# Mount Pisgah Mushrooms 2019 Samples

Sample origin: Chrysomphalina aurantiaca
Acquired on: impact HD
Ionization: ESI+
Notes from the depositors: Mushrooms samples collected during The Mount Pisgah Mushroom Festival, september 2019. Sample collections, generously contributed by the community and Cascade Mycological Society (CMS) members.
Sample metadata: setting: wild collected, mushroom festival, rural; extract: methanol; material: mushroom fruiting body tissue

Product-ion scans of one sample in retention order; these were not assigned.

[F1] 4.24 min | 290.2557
```text
88.0446: 1473,
118.0587: 647,
122.0534: 303,
242.2314: 10000,
243.2353: 1179,
272.2443: 418,
290.2553: 4131
```

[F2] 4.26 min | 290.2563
```text
88.0442: 2408,
118.0588: 923,
122.0556: 355,
242.2317: 10000,
243.2355: 1545,
272.2438: 677,
290.2553: 3618
```

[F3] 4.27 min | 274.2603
```text
88.0434: 1025,
102.0634: 284,
106.0575: 507,
131.0587: 457,
177.0696: 367,
212.2214: 533,
235.1538: 408,
254.2313: 707,
256.2472: 1486,
257.2492: 389,
274.2590: 10000
```

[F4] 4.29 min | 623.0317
```text
287.9337: 418,
289.9312: 436,
290.9135: 408,
331.9434: 1019,
351.9506: 686,
353.9486: 428,
393.9621: 2019,
395.9571: 511,
413.9719: 1005,
415.9633: 849,
455.9828: 1717,
475.9885: 1514,
477.9841: 2801,
540.0045: 8146,
541.0081: 755,
558.0140: 2561,
623.0314: 10000
```

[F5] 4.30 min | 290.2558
```text
88.0442: 1339,
91.0242: 526,
116.0423: 2393,
118.0588: 622,
210.2046: 606,
242.2306: 10000,
243.2346: 1802,
272.2501: 901,
288.2438: 1603,
290.2566: 3962
```

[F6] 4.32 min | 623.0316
```text
125.9638: 433,
289.9306: 427,
331.9434: 732,
351.9493: 510,
393.9633: 1595,
413.9717: 1043,
415.9673: 1112,
455.9832: 1304,
457.9786: 484,
475.9894: 1496,
477.9853: 2582,
540.0035: 7843,
541.0067: 1143,
558.0147: 2334,
623.0322: 10000
```

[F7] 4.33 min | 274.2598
```text
84.9289: 551,
88.0435: 1316,
98.9530: 567,
100.0459: 945,
106.0588: 1003,
132.0630: 674,
172.9912: 584,
254.2337: 2319,
255.2367: 880,
256.2496: 1488,
274.2590: 10000
```

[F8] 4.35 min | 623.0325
```text
331.9427: 834,
351.9492: 651,
393.9641: 1442,
413.9715: 1007,
415.9671: 1092,
455.9857: 1146,
457.9810: 428,
475.9890: 1314,
477.9828: 2692,
540.0031: 7273,
541.0056: 649,
558.0142: 2679,
623.0300: 10000
```

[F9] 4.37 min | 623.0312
```text
269.9227: 408,
289.9303: 408,
331.9447: 1016,
351.9502: 591,
393.9630: 1623,
413.9705: 872,
415.9654: 1092,
455.9832: 1596,
457.9773: 463,
475.9890: 1721,
477.9844: 2864,
540.0045: 7408,
541.0033: 792,
558.0171: 2662,
623.0309: 10000
```

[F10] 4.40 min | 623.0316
```text
289.9308: 468,
331.9432: 617,
333.9386: 412,
351.9486: 776,
353.9457: 392,
393.9634: 1590,
413.9708: 1125,
415.9647: 1137,
455.9822: 1640,
457.9758: 440,
475.9899: 1550,
477.9847: 3250,
540.0032: 7969,
541.0069: 677,
558.0150: 2831,
623.0326: 10000
```

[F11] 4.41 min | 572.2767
```text
112.9886: 475,
185.0775: 3738,
249.0162: 997,
262.9937: 753,
266.0497: 750,
277.0155: 3274,
278.0180: 444,
279.0207: 512,
308.0955: 753,
333.0773: 543,
336.0922: 4941,
337.0952: 834,
338.0843: 495,
469.2155: 1028,
500.2925: 658,
528.2868: 10000,
529.2890: 4114,
530.2777: 1072
```

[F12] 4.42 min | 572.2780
```text
185.0773: 2603,
186.0804: 600,
249.0170: 916,
262.9984: 812,
264.0864: 717,
266.0525: 668,
277.0130: 5161,
278.0163: 983,
279.0274: 920,
333.0779: 1204,
336.0900: 6240,
337.0940: 1155,
345.0766: 731,
469.2126: 1597,
528.2844: 10000,
529.2877: 4512,
530.2879: 1371,
572.2747: 749
```

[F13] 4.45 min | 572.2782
```text
185.0785: 2113,
195.0760: 779,
220.0459: 735,
249.0119: 728,
264.0837: 836,
266.0555: 1334,
277.0173: 2812,
278.0145: 1053,
333.0781: 966,
336.0925: 6245,
337.0929: 1060,
374.1465: 779,
469.2100: 2639,
500.2943: 692,
528.2872: 10000,
529.2915: 4138,
529.3608: 743,
530.2841: 1103
```

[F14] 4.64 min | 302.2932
```text
70.0319: 382,
85.0698: 217,
88.0448: 1262,
106.0571: 616,
107.0586: 504,
109.0699: 227,
149.0701: 280,
284.2830: 1147,
302.2937: 10000
```

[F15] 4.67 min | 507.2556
```text
95.0549: 1065,
135.0897: 789,
137.1057: 875,
149.1113: 1083,
177.1422: 924,
179.0109: 1392,
191.0136: 979,
191.1584: 10000,
192.1632: 2202,
195.0089: 1740,
197.0230: 2827,
221.0274: 1006,
261.0248: 811,
281.0566: 820,
317.0712: 757,
339.1848: 829,
369.1933: 1803,
411.2075: 793
```

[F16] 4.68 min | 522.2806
```text
67.0187: 550,
81.0370: 638,
104.0795: 903,
109.0716: 448,
133.0748: 754,
135.0943: 611,
161.1090: 598,
172.9961: 489,
184.0530: 2729,
185.0575: 475,
223.0693: 475,
337.2627: 10000,
338.2644: 2396,
350.2654: 563,
399.1385: 496
```

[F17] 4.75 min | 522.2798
```text
88.0077: 1368,
95.0547: 902,
98.9546: 1819,
106.0205: 872,
109.0727: 829,
121.0745: 486,
135.0915: 465,
147.0927: 545,
151.1259: 420,
154.9865: 1809,
161.1095: 547,
172.9986: 1565,
184.0518: 1102,
245.2090: 494,
263.2218: 1481,
337.2632: 10000,
338.2663: 3452,
350.2585: 1223
```

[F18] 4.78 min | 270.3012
```text
102.0976: 385,
105.0417: 106,
159.0919: 98,
184.1850: 350,
186.2012: 2549,
187.2034: 190,
270.3013: 10000
```

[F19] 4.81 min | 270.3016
```text
148.0619: 333,
176.9870: 326,
184.1848: 383,
186.2014: 3191,
187.2066: 268,
270.3003: 10000
```

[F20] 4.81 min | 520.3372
```text
86.0640: 369,
104.0777: 571,
123.0173: 382,
147.0885: 325,
167.9587: 645,
172.9975: 1027,
184.0525: 10000,
185.0555: 312,
210.0226: 1843,
337.2647: 829,
338.2662: 479,
341.1899: 325,
357.1897: 356,
369.1809: 408,
461.1994: 1287,
462.2041: 659,
520.3299: 457
```

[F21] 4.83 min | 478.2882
```text
81.0372: 835,
83.0529: 353,
93.0382: 365,
95.0552: 1135,
107.0556: 321,
109.0721: 900,
121.0722: 356,
123.0890: 384,
133.0749: 377,
135.0905: 702,
151.1241: 325,
172.9968: 356,
263.2190: 342,
306.2656: 2179,
307.2709: 562,
337.2638: 10000,
338.2667: 2847,
339.2719: 465
```

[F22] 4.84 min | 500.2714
```text
85.0709: 586,
194.9832: 2207,
209.0606: 692,
213.0433: 546,
297.0157: 603,
337.2593: 3354,
353.1880: 546,
369.1770: 627,
377.1385: 546,
439.2230: 1686,
457.2281: 10000,
458.2335: 1637,
500.2657: 985
```

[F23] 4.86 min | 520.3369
```text
86.0647: 542,
104.0779: 2408,
124.9731: 574,
184.0525: 10000,
185.0556: 639,
337.2641: 364,
502.3254: 471,
520.3376: 1335
```

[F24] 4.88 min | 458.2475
```text
174.0371: 627,
175.0157: 486,
177.0338: 722,
193.0257: 1086,
202.0319: 499,
220.0418: 10000,
221.0267: 607,
221.0470: 1370,
252.0775: 742,
266.0519: 8110,
267.0567: 2469,
268.0562: 567,
288.1137: 547,
308.9822: 560,
322.1121: 709,
334.1170: 547,
412.2400: 594,
458.2439: 547
```

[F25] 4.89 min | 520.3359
```text
86.0641: 556,
104.0783: 2803,
124.9761: 543,
133.0754: 449,
184.0522: 10000,
185.0556: 1113,
210.0215: 590,
258.0904: 657,
266.0497: 603,
337.2614: 865,
338.2654: 757,
503.3204: 690
```

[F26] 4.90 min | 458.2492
```text
81.0369: 579,
95.0549: 1158,
119.0585: 558,
175.0160: 1076,
177.0334: 627,
220.0424: 9619,
221.0453: 2220,
222.0576: 668,
248.0414: 668,
266.0514: 10000,
267.0568: 940,
268.0672: 1022,
269.0692: 681,
276.1090: 586,
337.2653: 538,
390.1824: 627,
455.2164: 763,
458.2496: 1233
```

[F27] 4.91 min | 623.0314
```text
125.9650: 458,
287.9342: 392,
289.9292: 697,
290.9104: 401,
331.9429: 864,
351.9517: 559,
393.9619: 1693,
413.9714: 921,
415.9668: 1450,
455.9818: 1622,
457.9760: 405,
475.9892: 2186,
477.9853: 3573,
540.0046: 9133,
541.0079: 871,
558.0153: 2984,
623.0309: 10000
```

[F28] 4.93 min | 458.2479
```text
81.0373: 537,
95.0539: 402,
133.0757: 1008,
135.0923: 602,
174.0310: 383,
175.0179: 696,
176.9681: 411,
192.0451: 476,
193.0295: 1069,
211.0602: 378,
220.0427: 6973,
221.0474: 1223,
265.1211: 388,
266.0506: 10000,
267.0550: 1279,
268.0624: 486,
281.1020: 429,
322.1147: 490
```

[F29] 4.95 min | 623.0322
```text
289.9308: 453,
331.9430: 1072,
351.9523: 600,
393.9631: 1636,
413.9691: 915,
415.9665: 996,
455.9819: 1337,
457.9788: 427,
475.9889: 1633,
477.9851: 3500,
540.0036: 8309,
541.0115: 876,
558.0157: 2488,
623.0318: 10000
```

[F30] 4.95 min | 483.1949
```text
93.0394: 321,
107.0544: 422,
119.0566: 336,
133.0759: 499,
140.0413: 782,
174.9786: 2369,
175.9816: 504,
181.0592: 331,
221.0568: 326,
271.1529: 580,
319.1775: 316,
331.1765: 10000,
332.1811: 2764,
333.1816: 499,
473.1930: 422,
483.1920: 2129
```

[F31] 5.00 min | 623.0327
```text
269.9200: 420,
274.9217: 430,
287.9345: 517,
289.9308: 518,
331.9420: 736,
333.9369: 470,
351.9487: 917,
393.9621: 2116,
413.9688: 1432,
415.9653: 1249,
455.9827: 2096,
457.9777: 515,
475.9905: 2121,
477.9858: 3837,
540.0036: 8226,
541.0068: 803,
558.0147: 3146,
623.0317: 10000
```

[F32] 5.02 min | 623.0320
```text
269.9223: 466,
289.9303: 519,
331.9394: 927,
333.9379: 432,
351.9502: 812,
393.9626: 1969,
413.9687: 995,
415.9649: 1170,
455.9812: 1750,
457.9788: 464,
475.9860: 1979,
477.9843: 3218,
478.9871: 383,
540.0036: 7608,
541.0035: 763,
558.0139: 2498,
623.0317: 10000
```

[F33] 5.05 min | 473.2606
```text
86.0284: 1469,
128.0080: 635,
130.0237: 3623,
154.0255: 823,
174.0337: 2288,
176.0126: 1415,
176.0488: 3965,
191.1589: 1328,
192.0448: 955,
218.0272: 4583,
220.0426: 10000,
221.0453: 1300,
236.0376: 947,
246.0230: 1758,
264.0351: 8237,
265.0380: 1288,
281.0625: 8213,
282.0653: 1440
```

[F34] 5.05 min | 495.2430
```text
98.9569: 610,
109.0729: 348,
123.0877: 340,
137.1081: 479,
154.9848: 830,
161.1092: 385,
192.0440: 337,
246.0488: 381,
259.0540: 10000,
260.0574: 1187,
261.0592: 343,
263.2237: 398,
303.0000: 866,
337.2646: 1721,
338.2657: 814,
451.2503: 2729,
452.2548: 1153
```

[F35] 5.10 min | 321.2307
```text
93.0386: 399,
105.0443: 310,
107.0565: 342,
109.0347: 1265,
109.0724: 596,
111.0521: 421,
119.0587: 340,
121.0744: 388,
123.0537: 4402,
124.0559: 461,
135.0566: 607,
137.0703: 580,
179.1216: 10000,
180.1258: 1276,
265.1648: 2559,
267.1683: 361,
303.2208: 432,
321.2318: 3708
```

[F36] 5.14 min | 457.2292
```text
69.0347: 795,
81.0389: 1506,
115.0263: 670,
164.0105: 787,
175.0162: 1096,
176.9702: 711,
194.9835: 2544,
220.0433: 10000,
221.0443: 1071,
264.0839: 1456,
265.0881: 645,
266.0518: 9170,
267.0567: 1004,
337.2618: 3013,
338.2610: 703,
377.2588: 1389,
439.2177: 686,
457.2301: 4402
```

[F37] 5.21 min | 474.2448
```text
81.0382: 923,
150.0315: 1015,
174.0323: 3293,
176.0127: 1272,
178.0291: 5996,
196.0424: 718,
218.0265: 4680,
220.0423: 6001,
221.0452: 834,
224.0375: 8838,
225.0381: 1161,
236.0367: 1715,
264.0344: 5938,
265.0435: 776,
280.0674: 1122,
281.0662: 1036,
282.0469: 10000,
283.0537: 1012
```

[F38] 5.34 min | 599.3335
```text
107.0568: 587,
123.0882: 519,
130.0235: 1256,
147.0918: 500,
166.0293: 664,
174.0341: 793,
176.0491: 1251,
218.0276: 997,
220.0422: 4211,
221.0443: 615,
237.0694: 650,
246.0223: 533,
264.0352: 6045,
265.0390: 1198,
266.0461: 519,
281.0626: 10000,
282.0664: 1656,
283.0703: 500
```

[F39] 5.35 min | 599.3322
```text
86.0280: 1097,
107.0555: 1025,
121.0713: 824,
130.0224: 3120,
135.0901: 803,
154.0270: 999,
166.0285: 1885,
176.0495: 1447,
218.0289: 1874,
220.0428: 7378,
236.0426: 937,
237.0691: 1421,
246.0249: 1653,
263.0539: 716,
264.0347: 8184,
265.0397: 1179,
281.0625: 10000,
282.0667: 3425
```

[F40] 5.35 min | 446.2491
```text
81.0401: 320,
102.0247: 576,
136.0126: 927,
164.0116: 4902,
165.0139: 459,
182.0234: 731,
190.0300: 474,
192.0132: 670,
196.9629: 661,
210.0209: 10000,
211.0243: 1066,
236.0357: 332,
254.0504: 6699,
255.0535: 1541
```

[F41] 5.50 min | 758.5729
```text
184.0523: 10000,
185.0550: 736,
350.2576: 393,
575.5022: 4446,
576.5064: 1443,
577.5247: 383,
599.5038: 822,
758.5773: 861
```

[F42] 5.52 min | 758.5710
```text
134.9776: 474,
163.9865: 345,
184.0523: 10000,
185.0543: 500,
186.0558: 302,
337.2632: 374,
350.2646: 512,
575.5014: 3779,
576.5046: 1619,
577.5015: 372,
599.4998: 623,
758.5746: 587
```

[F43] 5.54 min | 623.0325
```text
269.9213: 408,
289.9318: 497,
290.9129: 553,
291.9260: 422,
331.9436: 680,
351.9509: 893,
373.9566: 449,
393.9631: 1958,
413.9724: 1283,
415.9640: 1620,
455.9826: 1733,
457.9781: 540,
475.9885: 1692,
477.9863: 3071,
540.0039: 9024,
541.0034: 852,
558.0139: 3010,
623.0331: 10000
```

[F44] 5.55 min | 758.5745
```text
184.0529: 10000,
185.0566: 710,
337.2607: 548,
575.5044: 3525,
576.5018: 1379,
599.5038: 873,
600.5004: 443,
758.5745: 851
```

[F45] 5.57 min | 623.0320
```text
269.9213: 522,
287.9344: 454,
289.9309: 646,
331.9412: 1251,
333.9367: 488,
351.9515: 1098,
393.9612: 1654,
395.9586: 438,
413.9678: 1331,
415.9662: 1248,
455.9830: 1600,
457.9781: 675,
475.9900: 2324,
477.9845: 3626,
540.0046: 8466,
541.0086: 927,
558.0128: 2427,
623.0326: 10000
```

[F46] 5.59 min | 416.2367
```text
150.0309: 840,
178.0287: 5439,
179.0321: 811,
180.0448: 444,
196.0406: 655,
224.0375: 10000,
225.0407: 1431
```

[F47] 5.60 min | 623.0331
```text
331.9435: 728,
351.9513: 551,
393.9627: 1722,
413.9690: 814,
415.9650: 1265,
455.9815: 1451,
457.9764: 552,
475.9897: 1566,
477.9856: 2491,
540.0024: 7421,
541.0082: 977,
558.0149: 2239,
623.0311: 10000
```

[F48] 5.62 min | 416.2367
```text
150.0303: 905,
151.0156: 363,
178.0290: 7300,
179.0323: 1132,
196.0408: 851,
222.0598: 302,
224.0377: 10000,
225.0392: 1211,
226.0465: 305
```

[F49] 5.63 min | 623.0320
```text
289.9314: 530,
331.9432: 713,
351.9509: 682,
353.9444: 439,
393.9627: 1447,
413.9713: 1154,
415.9654: 885,
455.9815: 1245,
457.9786: 470,
475.9887: 1505,
477.9854: 2915,
478.9799: 377,
540.0035: 7328,
541.0074: 898,
558.0148: 1892,
623.0308: 10000
```

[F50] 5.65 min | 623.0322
```text
269.9210: 460,
289.9287: 727,
291.9250: 476,
331.9424: 1095,
351.9513: 728,
393.9643: 2006,
395.9586: 488,
413.9710: 1540,
415.9665: 1450,
455.9825: 1674,
457.9797: 610,
475.9895: 2011,
477.9858: 3325,
478.9805: 422,
540.0029: 9086,
541.0082: 1026,
558.0151: 2489,
623.0320: 10000
```

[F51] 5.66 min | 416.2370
```text
95.0534: 349,
119.0587: 537,
121.0733: 311,
137.0402: 410,
150.0305: 613,
151.0140: 443,
178.0278: 5962,
179.0330: 839,
196.0412: 641,
222.0276: 330,
222.0602: 561,
223.0547: 368,
224.0364: 10000,
225.0377: 1061,
226.0443: 372
```

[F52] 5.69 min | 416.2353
```text
119.0590: 594,
135.0943: 508,
150.0319: 1339,
151.0146: 435,
178.0281: 5483,
179.0343: 613,
196.0413: 831,
222.0605: 877,
224.0376: 10000,
225.0410: 1893
```

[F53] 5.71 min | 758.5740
```text
184.0522: 10000,
185.0552: 883,
337.2566: 389,
575.5013: 3037,
576.5030: 1278,
599.5061: 1176,
600.5098: 334,
758.5784: 762
```

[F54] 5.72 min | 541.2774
```text
86.0267: 645,
121.0743: 657,
128.0089: 501,
130.0243: 1761,
145.0370: 498,
174.0339: 751,
176.0489: 1344,
218.0274: 1482,
220.0419: 5947,
221.0469: 878,
237.0694: 958,
246.0253: 1288,
264.0349: 5938,
265.0386: 622,
266.0507: 610,
281.0633: 10000,
282.0672: 1484,
283.0317: 507
```

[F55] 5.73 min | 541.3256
```text
84.0119: 447,
86.0283: 749,
130.0234: 1860,
145.0354: 464,
174.0328: 1282,
176.0500: 2173,
192.0451: 659,
218.0262: 2155,
220.0428: 5903,
221.0459: 922,
236.0375: 645,
237.0704: 1375,
246.0229: 1473,
264.0352: 8472,
265.0396: 1193,
266.0497: 500,
281.0630: 10000,
282.0648: 1989
```

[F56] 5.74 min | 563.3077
```text
192.0467: 404,
236.0359: 318,
246.0458: 417,
259.0536: 10000,
260.0579: 1218,
261.0579: 311,
302.9979: 349,
303.0450: 629,
519.3170: 3169,
520.3182: 1444
```

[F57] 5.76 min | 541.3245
```text
86.0279: 1242,
130.0224: 2438,
174.0329: 1256,
176.0482: 2217,
218.0267: 2898,
220.0429: 5024,
221.0456: 1059,
224.0353: 804,
236.0389: 965,
244.0081: 2316,
246.0229: 1680,
264.0354: 9209,
265.0391: 2207,
266.0901: 1416,
280.0321: 1350,
281.0634: 10000,
311.2846: 1261,
497.2780: 823
```

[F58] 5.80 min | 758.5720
```text
184.0528: 10000,
185.0543: 551,
575.5023: 3127,
576.5070: 1218,
599.4996: 1743,
600.5037: 735,
758.5671: 717
```

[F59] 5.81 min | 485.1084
```text
159.0909: 522,
165.0266: 620,
178.0332: 560,
224.0363: 1361,
485.1074: 10000
```

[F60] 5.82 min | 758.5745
```text
184.0523: 10000,
185.0563: 448,
337.2621: 440,
575.5040: 3293,
576.5043: 1190,
599.5012: 2106,
600.5075: 970,
758.5693: 1030
```
